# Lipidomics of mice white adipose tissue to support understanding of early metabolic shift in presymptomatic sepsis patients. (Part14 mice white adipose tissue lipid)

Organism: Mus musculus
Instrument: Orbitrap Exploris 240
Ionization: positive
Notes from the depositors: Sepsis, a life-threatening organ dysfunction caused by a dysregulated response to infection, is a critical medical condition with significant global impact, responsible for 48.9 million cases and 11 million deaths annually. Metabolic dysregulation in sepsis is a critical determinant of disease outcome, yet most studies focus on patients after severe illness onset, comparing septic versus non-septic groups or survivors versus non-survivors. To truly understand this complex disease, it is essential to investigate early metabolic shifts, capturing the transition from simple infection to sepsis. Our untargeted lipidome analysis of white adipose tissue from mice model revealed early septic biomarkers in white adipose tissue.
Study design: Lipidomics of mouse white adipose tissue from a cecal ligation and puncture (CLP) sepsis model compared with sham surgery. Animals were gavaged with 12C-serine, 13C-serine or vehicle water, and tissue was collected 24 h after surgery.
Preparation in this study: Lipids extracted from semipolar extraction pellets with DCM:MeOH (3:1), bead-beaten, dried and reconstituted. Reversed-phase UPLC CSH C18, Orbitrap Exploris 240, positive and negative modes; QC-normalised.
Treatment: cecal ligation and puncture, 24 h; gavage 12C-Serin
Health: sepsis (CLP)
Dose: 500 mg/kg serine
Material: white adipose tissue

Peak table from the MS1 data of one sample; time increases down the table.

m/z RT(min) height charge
548.202 3.07 4.5e5 -
758.437 3.07 4.0e5 -
469.232 3.07 3.5e5 -
500.175 3.07 2.6e5 -
790.559 3.07 2.4e5 1
580.105 3.07 2.4e5 -
568.161 3.07 2.3e5 -
778.398 3.07 2.3e5 -
506.192 3.08 4.6e5 -
210.110 3.08 4.6e5 -
282.905 3.08 3.7e5 -
716.429 3.08 3.4e5 1
425.152 3.08 2.7e5 -
702.373 3.08 2.7e5 -
493.140 3.08 2.7e5 -
441.125 3.08 2.4e5 -
688.161 3.11 9.9e5 1
671.135 3.11 4.8e5 -
672.136 3.11 3.7e5 -
673.134 3.11 3.0e5 1
778.209 3.11 2.5e5 -
779.213 3.11 2.2e5 1
653.124 3.11 2.0e5 1
633.150 3.12 4.2e5 -
582.208 3.12 3.3e5 1
373.081 3.12 2.3e5 -
770.668 3.14 1.2e6 1
798.699 3.14 1.1e6 -
764.159 3.14 1.0e6 1
788.544 3.14 2.3e5 -
615.455 3.14 2.0e5 -
502.410 3.15 4.0e5 -
401.341 3.15 3.9e5 -
507.366 3.15 3.8e5 1
718.502 3.15 3.6e5 -
284.295 3.15 3.6e5 -
512.260 3.15 2.5e5 -
527.221 3.15 2.2e5 -
785.548 3.17 3.9e5 -
370.368 3.17 3.5e5 -
654.332 3.17 2.8e5 1
840.158 3.17 2.8e5 1
725.609 3.17 2.3e5 -
848.516 3.17 2.3e5 1
869.563 3.17 2.1e5 -
580.106 3.17 2.0e5 -
770.535 3.18 2.9e6 1
341.305 3.18 2.7e6 1
741.092 3.18 2.6e6 1
769.575 3.18 2.5e6 1
1121.866 3.18 2.4e6 1
741.584 3.18 1.6e6 1
397.271 3.18 1.6e6 1
785.599 3.18 1.1e6 1
1037.827 3.18 8.9e5 1
853.539 3.18 8.0e5 1
549.455 3.18 7.7e5 -
427.290 3.18 6.9e5 -
768.578 3.18 6.6e5 -
763.052 3.18 6.3e5 -
983.708 3.18 5.9e5 2
460.259 3.18 5.8e5 1
376.342 3.18 5.5e5 -
1120.869 3.18 5.4e5 -
760.647 3.18 5.2e5 1
1090.739 3.18 4.6e5 1
1149.859 3.18 4.6e5 1
923.739 3.18 4.4e5 1
745.085 3.18 4.3e5 -
740.092 3.18 4.3e5 -
428.293 3.18 3.7e5 -
453.253 3.18 3.7e5 1
461.241 3.18 3.5e5 -
805.058 3.18 3.4e5 2
449.211 3.18 3.3e5 -
1106.892 3.18 3.0e5 -
459.240 3.18 2.9e5 -
1021.850 3.18 2.9e5 -
890.465 3.18 2.8e5 -
825.534 3.18 2.8e5 1
372.244 3.18 2.2e5 -
766.608 3.18 2.1e5 -
779.443 3.18 2.1e5 -
1052.790 3.18 2.0e5 -
451.211 3.18 2.0e5 -
759.650 3.18 2.0e5 -
854.488 3.19 4.0e5 1
679.519 3.19 3.9e5 1
806.511 3.19 2.3e5 -
697.492 3.19 2.1e5 -
380.209 3.19 2.1e5 -
690.140 3.20 1.7e6 1
762.569 3.20 8.7e5 -
694.483 3.20 8.3e5 1
503.328 3.20 4.0e5 -
331.248 3.20 3.9e5 -
665.529 3.20 3.4e5 -
210.110 3.20 3.1e5 -
1074.771 3.20 2.5e5 1
707.604 3.20 2.4e5 -
